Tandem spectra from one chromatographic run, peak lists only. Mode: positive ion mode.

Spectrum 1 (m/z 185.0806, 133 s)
83.0495: 103, 95.0490: 172, 97.0644: 191, 111.0435: 285, 111.0802: 124, 121.0643: 201, 125.0235: 109, 125.0594: 999, 127.0390: 109, 129.0546: 179, 129.0697: 100, 139.0393: 128, 139.0750: 776, 141.0544: 190, 143.0706: 104, 149.0589: 216, 153.0181: 166, 153.0551: 121, 157.0651: 96, 167.0334: 107, 167.0700: 781, 167.1183: 116

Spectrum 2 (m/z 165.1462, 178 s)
91.0538: 7, 105.0331: 5, 105.0694: 5, 109.0645: 6, 119.0852: 16, 120.0885: 10, 123.0800: 10, 131.0852: 10, 137.0595: 18, 137.0957: 14, 147.0802: 14, 150.1227: 5, 165.1471: 999

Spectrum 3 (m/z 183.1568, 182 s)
123.0437: 14, 123.0802: 32, 131.0852: 11, 137.0596: 14, 137.0958: 16, 151.0385: 14, 165.0543: 20, 165.0909: 45, 165.1463: 999, 183.1590: 65

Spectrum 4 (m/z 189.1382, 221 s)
117.0700: 6, 133.0649: 5, 143.0853: 7, 147.0803: 9, 161.0596: 18, 161.0958: 19, 171.0799: 5, 171.1166: 8, 189.1384: 999

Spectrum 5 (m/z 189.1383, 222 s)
117.0696: 5, 143.0851: 6, 147.0803: 7, 161.0596: 17, 161.0958: 17, 171.1165: 7, 189.1384: 999

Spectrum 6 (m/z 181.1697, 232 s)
93.0695: 5, 121.0646: 17, 121.1009: 7, 135.0802: 19, 139.0752: 10, 153.0909: 11, 163.0752: 19, 163.1114: 6, 181.1696: 999

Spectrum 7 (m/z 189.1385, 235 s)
133.0647: 6, 143.0854: 6, 147.0804: 8, 161.0599: 15, 161.0960: 18, 171.0437: 6, 171.0800: 6, 189.1385: 999

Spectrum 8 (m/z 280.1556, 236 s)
173.1199: 26, 248.1280: 999, 280.1539: 551

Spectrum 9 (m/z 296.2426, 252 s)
152.0696: 325, 160.0755: 325, 174.0911: 318, 176.0694: 355, 234.1556: 800, 236.0937: 470, 246.1127: 361, 255.0301: 646, 260.1291: 416, 264.0844: 999, 264.1606: 319, 264.1948: 346, 268.0605: 496, 268.0959: 380, 273.0415: 910, 273.7629: 288, 278.0801: 419, 278.1096: 421, 278.1412: 589, 278.1747: 539, 278.2108: 443, 291.0518: 283

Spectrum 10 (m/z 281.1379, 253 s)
137.0591: 24, 149.0594: 31, 159.0802: 60, 161.0965: 29, 177.0908: 28, 195.0627: 26, 201.1275: 28, 203.0706: 27, 203.1063: 60, 217.1221: 938, 219.1376: 222, 221.0822: 66, 221.1169: 999, 235.1002: 46, 235.1325: 437, 237.1104: 31, 245.1169: 183, 249.0753: 37, 253.0496: 27, 263.0926: 45, 263.1274: 969, 281.1344: 749

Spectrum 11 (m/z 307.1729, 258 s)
85.0837: 15, 105.0333: 14, 153.1101: 14, 185.1363: 999, 186.1396: 84, 275.1469: 13, 307.1731: 784

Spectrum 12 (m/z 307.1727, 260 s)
85.0838: 15, 105.0334: 14, 153.1103: 15, 185.1365: 999, 186.1398: 80, 275.1470: 14, 307.1734: 799

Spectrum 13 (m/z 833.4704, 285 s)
833.4694: 999

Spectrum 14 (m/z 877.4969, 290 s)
635.0737: 8, 877.4954: 999

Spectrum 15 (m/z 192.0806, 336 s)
148.0394: 58, 152.0594: 15, 164.0795: 16, 164.1055: 21, 169.0647: 160, 174.0914: 13, 192.0807: 999

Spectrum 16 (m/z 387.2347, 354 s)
387.2345: 999

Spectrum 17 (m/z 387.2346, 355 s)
387.2346: 999

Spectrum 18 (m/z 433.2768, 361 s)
432.2644: 280, 433.1819: 28, 433.2758: 999

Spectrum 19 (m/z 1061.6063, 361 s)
66.0987: 27, 139.0289: 26, 158.9934: 23, 177.2084: 25, 177.9197: 23, 187.9350: 30, 358.8441: 25, 450.7434: 23, 475.2502: 71, 493.2611: 164, 533.2927: 184, 534.2935: 48, 551.3015: 370, 552.3061: 80, 591.3331: 170, 609.3470: 198, 610.3386: 56, 649.3688: 37, 719.4735: 26, 834.0246: 34, 1008.7336: 26, 1061.6053: 999

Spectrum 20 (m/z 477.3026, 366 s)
476.2914: 141, 477.2148: 36, 477.3027: 999

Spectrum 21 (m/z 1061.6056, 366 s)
53.0339: 19, 62.0748: 21, 82.0785: 21, 116.9841: 18, 282.2218: 20, 336.1268: 19, 441.2637: 20, 473.0034: 20, 475.2517: 66, 485.1057: 18, 493.2614: 159, 533.2919: 167, 534.2919: 39, 551.3032: 360, 552.3016: 85, 591.3350: 118, 597.7265: 27, 609.3425: 180, 610.3430: 44, 863.7274: 20, 961.6321: 21, 1061.6038: 999

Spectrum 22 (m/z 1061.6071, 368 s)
475.2511: 86, 493.2607: 192, 494.2607: 42, 533.2925: 201, 534.2879: 54, 551.3018: 406, 552.2994: 67, 591.3351: 115, 609.3446: 199, 610.3373: 66, 1061.6044: 999

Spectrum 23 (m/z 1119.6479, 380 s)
215.8309: 38, 265.1226: 39, 301.2109: 41, 337.8985: 41, 469.2714: 39, 475.2504: 41, 493.2580: 91, 533.2879: 122, 551.3018: 294, 552.3021: 41, 579.5193: 37, 586.5396: 40, 591.3334: 152, 609.3442: 206, 649.3705: 62, 667.3770: 77, 735.1438: 41, 770.7325: 38, 815.3974: 38, 1018.6682: 40, 1106.4095: 37, 1119.6461: 999

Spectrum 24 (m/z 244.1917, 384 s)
184.0512: 82, 202.0866: 72, 216.1016: 77, 216.1377: 66, 226.0847: 139, 226.1223: 91, 226.1792: 71, 226.2526: 999

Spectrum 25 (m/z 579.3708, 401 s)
578.3579: 102, 579.3698: 999

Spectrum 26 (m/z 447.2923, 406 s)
446.2798: 380, 447.2916: 999

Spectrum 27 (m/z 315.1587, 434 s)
137.0595: 23, 163.0751: 44, 187.0751: 999, 191.0703: 28, 199.0751: 71, 213.0907: 55, 213.1271: 39, 227.1067: 26, 227.1428: 64, 251.1432: 24, 251.1793: 47, 255.1005: 38, 255.1370: 22, 259.1330: 32, 269.1186: 23, 269.1534: 195, 269.1895: 129, 283.0956: 29, 287.2003: 43, 297.1171: 25, 297.1546: 34, 297.1903: 59

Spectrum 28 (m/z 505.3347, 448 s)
504.3223: 425, 505.3337: 999

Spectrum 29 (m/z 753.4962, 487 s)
753.4953: 999

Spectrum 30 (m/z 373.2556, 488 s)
205.0501: 5, 373.2549: 999

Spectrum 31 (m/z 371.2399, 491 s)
371.2035: 442, 371.2407: 999

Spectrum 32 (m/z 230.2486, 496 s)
58.0630: 7, 58.0659: 19, 212.2368: 23, 230.2472: 999

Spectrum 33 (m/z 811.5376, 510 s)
431.3043: 5, 811.5374: 999

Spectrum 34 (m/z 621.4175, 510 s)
124.9994: 5, 621.4167: 999

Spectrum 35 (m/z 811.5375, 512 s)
652.7803: 7, 811.5371: 999

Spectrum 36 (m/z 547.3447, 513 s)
547.3440: 999

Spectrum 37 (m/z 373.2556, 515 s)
95.0856: 12, 107.0855: 8, 109.1016: 7, 111.0807: 10, 125.0963: 9, 129.0543: 8, 133.1016: 8, 137.0598: 9, 137.0963: 10, 175.1119: 8, 177.0911: 8, 217.1220: 8, 313.1442: 11, 313.1802: 10, 337.2166: 7, 341.1371: 11, 341.1731: 12, 345.1122: 8, 355.1907: 12, 355.2264: 18, 355.2649: 14, 373.2570: 999

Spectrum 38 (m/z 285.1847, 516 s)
85.0645: 49, 95.0851: 34, 109.1008: 35, 133.1003: 27, 197.1321: 153, 203.1061: 68, 207.1170: 35, 209.1322: 27, 217.1939: 26, 225.1270: 194, 229.1209: 27, 239.1455: 28, 239.1790: 123, 243.1375: 213, 243.1712: 40, 249.1639: 32, 257.1151: 36, 257.1532: 27, 257.1894: 39, 267.1367: 32, 267.1739: 243, 285.1859: 999

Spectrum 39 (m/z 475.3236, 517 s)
455.9973: 6, 475.3255: 999

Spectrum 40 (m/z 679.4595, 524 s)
679.4585: 999

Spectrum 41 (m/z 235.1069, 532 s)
111.0533: 191, 151.0388: 482, 152.0420: 20, 235.1057: 999

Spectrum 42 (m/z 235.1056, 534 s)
111.0534: 177, 151.0389: 489, 152.0421: 25, 217.1946: 5, 235.1060: 999

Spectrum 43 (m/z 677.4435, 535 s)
677.4433: 999, 677.5444: 29, 677.5872: 30

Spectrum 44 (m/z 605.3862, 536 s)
605.3861: 999

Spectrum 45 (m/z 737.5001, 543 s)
737.4997: 999

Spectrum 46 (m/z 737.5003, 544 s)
737.5008: 999

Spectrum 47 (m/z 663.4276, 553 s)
370.1532: 5, 663.4272: 999

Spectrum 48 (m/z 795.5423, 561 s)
795.5414: 999

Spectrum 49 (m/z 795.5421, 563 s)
795.5416: 999

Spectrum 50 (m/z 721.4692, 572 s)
76.0890: 10, 169.1365: 11, 182.2105: 10, 194.9992: 10, 282.0396: 22, 290.1092: 12, 371.1629: 99, 372.1645: 72, 373.1625: 68, 373.2059: 15, 558.7599: 16, 590.3165: 10, 606.6527: 10, 613.1050: 11, 649.4112: 135, 710.2106: 11, 721.4692: 999

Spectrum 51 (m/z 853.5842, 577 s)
853.5839: 999

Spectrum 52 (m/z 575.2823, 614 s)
455.3331: 35, 456.3358: 9, 495.3248: 10, 575.2823: 999

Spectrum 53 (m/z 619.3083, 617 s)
499.3596: 38, 500.3630: 14, 539.3526: 7, 619.3087: 999

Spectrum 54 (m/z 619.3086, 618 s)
499.3590: 39, 500.3621: 10, 539.3487: 6, 619.3081: 999

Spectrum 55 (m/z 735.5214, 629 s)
735.5208: 999

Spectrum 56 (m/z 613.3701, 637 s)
515.3303: 5, 516.3355: 6, 595.3572: 9, 613.3696: 999

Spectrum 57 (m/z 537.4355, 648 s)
54.9856: 543, 94.9062: 544, 129.1023: 534, 135.1167: 583, 196.8063: 573, 238.0135: 507, 264.7866: 514, 297.2400: 999, 324.8887: 616, 341.2635: 957, 353.9616: 554, 397.3361: 581, 443.9680: 590, 486.9119: 529, 494.8799: 649, 523.0374: 604

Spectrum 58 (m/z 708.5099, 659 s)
197.0595: 999, 607.3839: 137

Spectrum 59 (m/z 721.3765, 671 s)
601.4266: 27, 602.4305: 9, 721.3749: 999

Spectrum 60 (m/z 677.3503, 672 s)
557.4012: 33, 558.4030: 12, 677.3499: 999

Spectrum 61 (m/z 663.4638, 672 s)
663.4634: 999, 663.6026: 29

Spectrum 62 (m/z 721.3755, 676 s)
62.0543: 6, 98.0577: 6, 105.0825: 6, 157.0194: 7, 231.8575: 7, 272.1978: 7, 279.1568: 6, 286.7461: 7, 332.3468: 6, 341.2635: 17, 499.3652: 7, 514.1568: 7, 562.6826: 6, 577.5979: 7, 601.4255: 32, 628.1960: 7, 650.7646: 7, 672.7656: 6, 707.6357: 7, 721.3761: 999

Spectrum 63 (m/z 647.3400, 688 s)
527.3902: 31, 528.3930: 11, 647.3389: 999

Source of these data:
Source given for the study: environmental samples
Instrument: LTQ Orbitrap Elite
Study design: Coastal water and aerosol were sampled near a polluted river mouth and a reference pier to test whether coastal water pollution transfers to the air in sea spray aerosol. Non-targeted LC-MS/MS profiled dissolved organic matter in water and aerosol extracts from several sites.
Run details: setting: coastal air; material: aerosol; method: LC-MS/MS positive mode, LTQ Orbitrap Elite; latitude and longitude as deposited: 32.54 N, 117.12 W; site: Border Field
Dataset: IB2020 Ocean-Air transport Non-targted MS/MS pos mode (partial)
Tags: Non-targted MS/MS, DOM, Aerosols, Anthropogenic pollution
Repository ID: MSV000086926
